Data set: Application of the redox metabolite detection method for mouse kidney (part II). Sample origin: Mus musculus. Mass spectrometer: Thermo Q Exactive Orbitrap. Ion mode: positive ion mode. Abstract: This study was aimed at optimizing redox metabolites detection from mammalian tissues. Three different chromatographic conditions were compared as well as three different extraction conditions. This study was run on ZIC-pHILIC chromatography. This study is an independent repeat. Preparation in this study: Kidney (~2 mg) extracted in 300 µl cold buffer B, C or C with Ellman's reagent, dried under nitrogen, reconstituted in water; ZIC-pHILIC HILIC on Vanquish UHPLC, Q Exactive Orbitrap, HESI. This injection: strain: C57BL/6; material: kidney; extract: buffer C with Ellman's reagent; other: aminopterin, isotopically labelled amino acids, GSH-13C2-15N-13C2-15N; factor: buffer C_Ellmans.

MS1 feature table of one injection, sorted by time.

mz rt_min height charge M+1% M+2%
128.960 19.61 9.4e4 - - -
678.770 19.61 7.0e4 - - -
876.277 19.61 6.1e4 - - -
812.304 19.61 5.8e4 - - -
128.957 19.63 1.7e5 - - -
689.774 19.63 6.8e4 - - -
128.992 19.63 6.1e4 - - -
592.829 19.66 5.2e5 - - -
822.794 19.66 2.9e5 - - -
696.821 19.66 2.6e5 - - -
643.839 19.66 2.1e5 - - -
235.921 19.66 2.0e5 - - -
811.803 19.66 1.7e5 - - -
656.802 19.66 1.4e5 - - -
590.856 19.66 9.5e4 - - -
571.850 19.66 6.6e4 - - -
728.322 19.66 5.7e4 - - -
128.948 19.68 2.2e5 - - -
729.794 19.68 1.4e5 - - -
610.866 19.68 8.3e4 - - -
968.777 19.68 6.8e4 - - -
252.928 19.71 6.1e5 - - -
548.865 19.71 2.5e5 - - -
541.820 19.71 2.0e5 - - -
698.766 19.71 1.8e5 - - -
800.812 19.71 1.6e5 - - -
499.828 19.71 1.3e5 - - -
824.767 19.71 1.1e5 - - -
888.741 19.71 9.7e4 - - -
758.821 19.71 9.4e4 - - -
937.777 19.71 8.3e4 - - -
990.759 19.71 8.0e4 - - -
530.829 19.73 6.1e5 - - -
486.865 19.73 5.2e5 - - -
508.847 19.73 5.0e5 1 7 -
570.847 19.73 5.0e5 - - -
526.883 19.73 4.7e5 - - -
140.971 19.73 3.8e5 - - -
632.848 19.73 3.5e5 - - -
738.812 19.73 3.4e5 1 16 -
358.892 19.73 3.2e5 - - -
234.077 19.73 3.1e5 - - -
358.918 19.73 2.4e5 - - -
906.777 19.73 2.3e5 1 19 -
707.812 19.73 2.2e5 - - -
727.821 19.73 2.1e5 - - -
844.776 19.73 2.0e5 - - -
623.829 19.73 1.9e5 - - -
687.802 19.73 1.9e5 - - -
212.936 19.73 1.9e5 - - -
742.758 19.73 1.7e5 - - -
917.767 19.73 1.6e5 - - -
875.777 19.73 1.5e5 - - -
550.837 19.73 1.4e5 - - -
447.849 19.73 1.4e5 1 45 -
561.829 19.73 1.3e5 - - -
236.922 19.73 1.2e5 - - -
948.768 19.73 1.1e5 - - -
895.786 19.73 1.1e5 - - -
157.083 19.73 1.0e5 - - -
625.801 19.73 9.8e4 - - -
848.721 19.73 8.9e4 - - -
877.749 19.73 8.6e4 - - -
961.730 19.73 7.1e4 - - -
753.746 19.73 5.7e4 - - -
382.879 19.73 5.7e4 - - -
208.938 19.76 4.7e5 - - -
380.900 19.76 4.2e5 - - -
716.830 19.76 2.8e5 - - -
612.838 19.76 2.0e5 - - -
634.820 19.76 1.9e5 - - -
771.784 19.76 1.5e5 - - -
954.685 19.76 1.2e5 - - -
959.759 19.76 1.0e5 - - -
884.795 19.76 9.0e4 - - -
870.703 19.76 8.6e4 - - -
381.878 19.76 8.4e4 - - -
497.856 19.76 8.2e4 - - -
342.886 19.76 8.1e4 - - -
694.848 19.76 7.8e4 - - -
919.740 19.76 6.4e4 - - -
354.895 19.76 6.2e4 - - -
823.295 19.76 5.9e4 2 64 -
663.848 19.76 5.7e4 - - -
519.839 19.78 1.2e5 - - -
106.972 19.78 6.7e4 - - -
654.830 19.81 5.2e5 - - -
464.883 19.81 4.0e5 - - -
130.958 19.81 2.1e5 - - -
674.839 19.81 1.8e5 - - -
603.820 19.81 1.4e5 - - -
709.784 19.81 1.2e5 - - -
435.855 19.81 1.1e5 - - -
559.856 19.81 8.4e4 - - -
488.839 19.81 7.5e4 - - -
700.768 19.81 7.0e4 - - -
739.313 19.81 6.4e4 - - -
699.795 19.81 5.7e4 - - -
539.847 19.83 1.5e5 - - -
793.766 19.83 1.1e5 - - -
553.814 19.88 7.9e4 - - -
314.902 19.91 1.4e5 - - -
420.867 19.91 7.5e4 - - -
84.911 19.91 6.8e4 - - -
726.790 19.91 6.3e4 - - -
662.816 19.93 7.6e4 - - -
841.770 19.93 6.3e4 - - -
872.771 19.93 6.2e4 - - -
704.807 19.96 9.8e4 - - -
549.806 19.96 6.5e4 - - -
777.799 19.96 5.6e4 - - -
746.797 19.98 7.7e4 - - -
693.816 19.98 7.3e4 - - -
600.815 19.98 6.9e4 - - -
620.825 19.98 6.8e4 - - -
609.834 19.98 6.2e4 - - -
715.798 19.98 6.2e4 - - -
589.824 19.98 5.8e4 - - -
674.749 20.01 1.4e5 - - -
630.785 20.01 1.3e5 - - -
670.803 20.01 1.2e5 - - -
608.802 20.01 1.2e5 - - -
692.784 20.01 1.2e5 - - -
714.767 20.01 9.1e4 - - -
780.713 20.01 6.4e4 - - -
651.826 20.01 6.3e4 - - -
798.748 20.01 6.2e4 - - -
732.803 20.01 6.0e4 - - -
356.856 20.03 7.1e5 - - -
396.848 20.03 6.2e5 - - -
462.820 20.03 4.9e5 - - -
568.784 20.03 2.9e5 - - -
502.813 20.03 2.6e5 - - -
418.856 20.03 2.0e5 - - -
440.839 20.03 1.9e5 - - -
524.821 20.03 1.4e5 - - -
652.765 20.03 1.2e5 - - -
502.838 20.03 1.2e5 - - -
480.857 20.03 1.1e5 - - -
546.803 20.03 1.1e5 - - -
608.776 20.03 1.1e5 - - -
396.874 20.03 1.0e5 - - -
586.821 20.03 9.8e4 - - -
736.749 20.03 8.4e4 - - -
648.821 20.03 7.6e4 - - -
292.882 20.03 7.5e4 - - -
820.732 20.03 6.8e4 - - -
564.839 20.03 6.1e4 - - -
334.874 20.06 4.0e5 - - -
312.892 20.06 1.6e5 - - -
542.857 20.06 1.5e5 - - -
268.902 20.06 1.3e5 - - -
252.890 20.06 1.2e5 - - -
646.758 20.06 1.0e5 - - -
224.912 20.06 8.5e4 - - -
690.723 20.06 8.4e4 - - -
668.741 20.06 8.0e4 - - -
624.777 20.06 7.2e4 - - -
500.870 20.06 6.2e4 - - -
624.750 20.06 5.9e4 - - -
390.831 20.06 5.9e4 - - -
730.742 20.06 5.9e4 - - -
584.759 20.08 1.6e5 - - -
518.787 20.08 1.2e5 - - -
562.775 20.08 7.6e4 - - -
540.794 20.08 7.2e4 - - -
186.918 20.08 6.9e4 - - -
580.813 20.08 6.9e4 - - -
686.778 20.08 6.7e4 - - -
602.794 20.08 6.0e4 - - -
284.867 20.08 5.7e4 - - -
372.830 20.11 4.8e5 - - -
412.822 20.11 3.7e5 - - -
478.794 20.11 3.1e5 - - -
434.830 20.11 1.4e5 - - -
600.733 20.11 1.2e5 - - -
456.813 20.11 1.2e5 - - -
558.831 20.11 9.8e4 - - -
496.831 20.11 9.5e4 - - -
684.714 20.11 8.5e4 - - -
518.813 20.11 7.8e4 - - -
662.733 20.11 7.4e4 - - -
640.750 20.11 7.2e4 - - -
374.828 20.11 6.8e4 - - -
578.748 20.11 6.1e4 - - -
328.881 20.11 6.0e4 - - -
306.858 20.13 7.1e5 - - -
78.956 20.13 5.2e5 - - -
494.768 20.13 2.9e5 - - -
350.848 20.13 2.7e5 - - -
428.797 20.13 2.7e5 - - -
328.866 20.13 1.6e5 - - -
534.760 20.13 1.1e5 - - -
616.706 20.13 1.0e5 - - -
308.856 20.13 9.5e4 - - -
574.805 20.13 9.2e4 - - -
284.876 20.13 8.7e4 - - -
472.787 20.13 8.4e4 - - -
556.769 20.13 8.3e4 - - -
412.848 20.13 8.2e4 - - -
